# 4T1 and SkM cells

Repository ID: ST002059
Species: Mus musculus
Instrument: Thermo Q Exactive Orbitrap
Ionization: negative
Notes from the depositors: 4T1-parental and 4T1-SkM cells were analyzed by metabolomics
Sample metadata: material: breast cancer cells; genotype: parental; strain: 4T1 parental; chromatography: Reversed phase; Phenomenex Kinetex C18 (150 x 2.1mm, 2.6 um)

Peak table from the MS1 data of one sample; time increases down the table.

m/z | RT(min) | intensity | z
125.034 | 0.68 | 9.4e4 | -
314.882 | 0.68 | 9.4e4 | -
630.788 | 0.68 | 7.8e4 | -
122.035 | 0.68 | 7.6e4 | -
620.760 | 0.68 | 5.1e4 | -
574.825 | 0.68 | 1.1e5 | -
348.966 | 0.68 | 8.4e4 | -
225.061 | 0.68 | 7.8e4 | -
462.894 | 0.68 | 7.7e4 | -
618.767 | 0.68 | 7.4e4 | -
616.770 | 0.68 | 7.1e4 | -
632.784 | 0.68 | 6.9e4 | -
520.852 | 0.68 | 5.4e4 | -
588.841 | 0.68 | 4.2e4 | -
700.771 | 0.68 | 3.8e4 | -
698.775 | 0.68 | 3.7e4 | -
560.808 | 0.69 | 9.9e4 | -
84.950 | 0.69 | 4.3e4 | -
107.014 | 0.69 | 3.9e4 | -
584.854 | 0.69 | 1.0e5 | -
448.860 | 0.69 | 9.9e4 | -
640.816 | 0.69 | 9.4e4 | -
558.811 | 0.69 | 8.5e4 | -
642.813 | 0.69 | 6.0e4 | -
626.799 | 0.69 | 5.9e4 | -
628.797 | 0.69 | 5.7e4 | -
708.803 | 0.69 | 5.6e4 | -
260.976 | 0.69 | 4.7e4 | -
598.831 | 0.69 | 4.6e4 | -
598.870 | 0.69 | 4.5e4 | -
88.039 | 0.69 | 4.1e4 | -
694.786 | 0.69 | 4.0e4 | -
157.122 | 0.69 | 3.9e4 | -
268.921 | 0.69 | 3.7e4 | -
200.954 | 0.69 | 3.6e4 | -
722.821 | 0.69 | 3.5e4 | -
154.061 | 0.69 | 3.1e4 | -
674.804 | 0.69 | 3.0e4 | -
696.785 | 0.69 | 3.0e4 | -
596.872 | 0.70 | 1.0e5 | -
